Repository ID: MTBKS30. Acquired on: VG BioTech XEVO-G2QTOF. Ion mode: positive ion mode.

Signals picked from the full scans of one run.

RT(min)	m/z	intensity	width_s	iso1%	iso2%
6.70	608.303	1.6e2	5	-	-
6.70	836.407	1.4e2	3	-	-
6.71	766.408	7.2e2	5	74	-
6.71	405.276	6.7e2	4	-	-
6.71	787.332	4.3e2	4	70	-
6.71	488.272	3.9e2	4	-	-
6.71	153.127	2.7e2	11	-	-
6.71	303.235	1.6e2	4	-	-
6.71	170.088	1.5e2	6	-	-
6.71	133.101	1.4e2	11	-	-
6.72	691.262	4.0e2	5	56	-
6.72	255.207	3.0e2	4	-	-
6.72	184.985	2.6e2	5	-	-
6.72	751.367	1.8e2	5	-	-
6.75	691.275	3.9e2	6	-	-
6.76	293.202	1.6e2	6	-	-
6.77	190.958	2.0e2	5	-	-
6.77	139.989	1.9e2	4	-	-
6.78	203.181	5.8e2	5	-	-
6.78	541.228	4.6e2	5	-	-
6.78	290.084	3.8e2	4	-	-
6.78	486.250	3.6e2	5	-	-
6.78	1007.549	2.9e2	3	-	-
6.78	291.601	2.7e2	4	-	-
6.78	526.235	1.8e2	6	-	-
6.78	1029.503	1.7e2	6	-	-
6.79	231.050	6.4e2	4	-	-
6.79	127.039	5.6e2	4	-	-
6.79	541.221	5.1e2	7	-	-
6.79	203.178	4.9e2	8	-	-
6.79	151.148	4.0e2	4	-	-
6.79	509.242	4.0e2	14	-	-
6.79	266.161	3.0e2	6	-	-
6.79	105.017	2.9e2	5	-	-
6.79	436.259	1.7e2	5	-	-
6.79	1029.465	1.5e2	4	-	-
6.79	147.116	1.4e2	8	-	-
6.80	1027.483	4.1e2	5	-	-
6.80	211.111	2.5e2	4	-	-
6.80	970.520	2.4e2	4	-	-
6.80	284.177	2.2e2	2	-	-
6.80	502.277	2.0e2	7	-	-
6.80	523.208	1.7e2	7	-	-
6.80	339.109	1.6e2	10	-	-
6.82	224.165	6.4e2	13	-	-
6.82	599.315	2.8e2	3	-	-
6.82	527.253	2.0e2	5	-	-
6.82	523.221	1.6e2	11	-	-
6.82	147.934	1.6e2	4	-	-
6.82	251.180	1.6e2	5	-	-
6.82	155.085	1.5e2	4	-	-
6.83	419.254	4.0e2	4	-	-
6.83	169.978	1.8e2	8	-	-
6.83	295.209	1.6e2	6	-	-
6.84	441.297	5.5e2	4	44	-
6.84	456.284	3.1e2	4	-	-
6.85	527.239	4.7e2	8	-	-
6.85	992.563	1.7e2	8	-	-
6.85	343.187	1.4e2	6	-	-
6.88	284.605	6.8e2	8	-	-
6.88	518.314	4.9e2	12	-	-
6.88	1013.514	3.2e2	11	-	-
6.88	531.320	3.1e2	8	-	-
6.88	997.516	1.8e2	8	-	-
6.91	266.629	7.8e2	6	-	-
6.91	977.554	6.5e2	7	-	-
6.91	498.750	5.0e2	4	-	-
6.91	1018.577	4.5e2	6	-	-
6.91	760.361	3.5e2	4	-	-
6.91	397.216	3.5e2	7	-	-
6.91	530.311	3.5e2	14	-	-
6.91	505.283	2.7e2	11	-	-
6.91	749.373	2.7e2	8	-	-
6.91	518.304	2.6e2	12	-	-
6.91	1020.589	1.8e2	10	-	-
6.91	181.124	1.8e2	10	-	-
6.94	741.262	3.5e2	7	-	-
6.94	263.143	3.3e2	7	-	-
6.94	241.214	1.4e2	8	-	-
6.94	518.325	1.4e2	10	-	-
6.94	407.294	1.3e2	16	-	-
6.96	156.991	1.4e2	23	-	-
6.98	995.502	3.3e2	5	-	-
6.98	487.261	1.8e2	7	-	-
7.02	268.185	3.0e2	9	-	-
7.02	293.196	1.6e2	8	-	-
7.03	509.229	7.5e2	7	-	-
7.03	472.279	3.9e2	3	-	-
7.03	510.240	3.2e2	4	-	-
7.03	455.285	2.1e2	6	-	-
7.03	102.011	1.7e2	7	-	-
7.04	130.007	3.2e2	4	-	-
7.04	525.239	1.6e2	4	-	-
7.04	502.323	1.6e2	3	-	-
7.05	514.320	3.3e2	4	-	-
7.05	425.304	2.5e2	8	-	-
7.05	399.232	1.9e2	3	-	-
7.05	183.136	1.4e2	2	-	-
7.06	441.303	1.8e2	3	-	-
7.06	143.039	1.5e2	4	-	-
7.06	190.957	1.4e2	12	-	-
7.07	516.336	5.8e2	1	-	-
7.07	529.259	6.4e2	5	-	-
7.07	676.251	2.9e2	4	-	-
7.07	443.313	2.3e2	3	-	-
7.07	676.287	1.9e2	3	-	-
7.07	142.125	1.4e2	2	-	-
7.07	449.237	4.4e2	5	-	-
7.07	188.956	1.8e2	14	-	-
7.07	503.267	1.8e2	2	-	-
7.07	214.090	1.3e2	3	-	-
7.08	493.247	3.3e2	3	-	-
7.08	510.246	2.3e2	8	-	-
7.08	112.518	1.6e2	9	-	-
7.08	182.962	1.5e2	3	-	-
7.08	487.271	1.4e2	2	-	-
7.08	149.931	1.3e2	14	-	-
7.08	433.245	1.6e2	2	-	-
7.09	504.291	2.9e2	4	-	-
7.09	467.236	2.7e2	2	-	-
7.09	567.227	1.7e2	2	-	-
7.09	467.248	3.5e2	8	-	-
7.09	504.306	2.0e2	6	-	-
7.09	169.977	1.9e2	6	-	-
7.09	327.193	1.6e2	6	-	-
7.10	449.229	6.7e2	6	-	-
7.10	511.255	3.1e2	8	-	-
7.10	452.251	1.8e2	3	-	-
7.10	147.113	1.3e2	5	-	-
7.11	187.097	5.0e2	5	-	-
7.11	976.565	3.4e2	7	-	-
7.11	184.985	3.1e2	10	-	-
7.11	142.121	2.5e2	4	-	-
7.11	149.933	1.7e2	7	-	-
7.11	487.260	1.5e2	7	-	-
7.11	223.990	1.4e2	10	-	-
7.15	311.191	4.5e2	4	-	-
7.15	959.557	4.0e2	4	-	-
7.15	284.047	2.8e2	5	-	-
7.15	163.039	2.6e2	8	-	-
7.15	973.533	2.4e2	5	-	-
7.15	520.328	2.4e2	5	-	-
7.15	295.222	2.0e2	9	-	-
7.15	151.073	1.9e2	5	-	-
7.15	636.343	1.7e2	8	-	-
7.15	999.518	1.5e2	6	-	-
7.15	157.100	1.5e2	5	-	-
7.17	1015.518	7.5e2	5	45	-
7.17	516.328	3.1e2	6	-	-
7.17	284.609	2.1e2	8	-	-
7.18	224.162	5.0e2	7	-	-
7.18	979.595	1.9e2	2	-	-
7.18	186.978	1.3e2	7	-	-
7.19	143.039	1.6e2	6	-	-
7.20	506.322	4.2e2	5	-	-
7.20	139.987	2.2e2	14	-	-
7.21	975.569	2.9e2	9	-	-
7.21	110.017	2.4e2	14	-	-
7.21	153.129	1.8e2	10	-	-
7.21	188.957	1.4e2	11	-	-
7.23	397.217	3.9e2	3	-	-
7.23	281.151	3.1e2	12	-	-
7.23	130.967	2.0e2	3	-	-
7.23	151.036	1.5e2	6	-	-
7.25	419.253	4.9e2	4	-	-
7.25	500.301	3.8e2	6	-	-
7.29	269.189	4.8e2	3	-	-
7.29	511.243	2.2e2	6	-	-
7.29	419.269	1.6e2	7	-	-
7.30	158.963	4.2e2	5	-	-
7.30	455.287	3.6e2	4	-	-
7.30	490.317	2.6e2	4	-	-
7.30	153.124	2.3e2	3	-	-
7.31	455.272	3.0e2	5	-	-
7.32	509.273	2.2e2	2	-	-
7.32	228.267	2.1e2	3	-	-
7.32	423.285	2.9e2	2	-	-
7.32	469.262	2.6e2	7	-	-
7.32	169.976	2.0e2	5	-	-
7.32	195.993	1.5e2	3	-	-
7.32	112.518	2.0e2	3	-	-
7.32	128.106	1.8e2	3	-	-
7.32	223.991	1.6e2	1	-	-
7.32	113.017	1.6e2	1	-	-
7.33	224.165	5.9e2	15	-	-
7.33	142.123	3.2e2	1	-	-
7.33	139.990	2.0e2	2	-	-
7.33	102.012	1.5e2	4	-	-
7.33	486.278	4.6e2	2	-	-
7.33	283.174	4.4e2	4	-	-
7.33	184.987	2.8e2	8	-	-
7.33	140.995	1.8e2	1	-	-
7.33	467.244	1.6e2	3	-	-
7.33	608.296	1.5e2	3	-	-
7.34	184.982	2.6e2	8	-	-
7.34	188.957	1.9e2	2	-	-
7.34	411.321	1.8e2	2	-	-
7.34	186.957	1.6e2	4	-	-
7.35	91.503	1.5e2	2	-	-
7.35	544.301	1.3e2	3	-	-
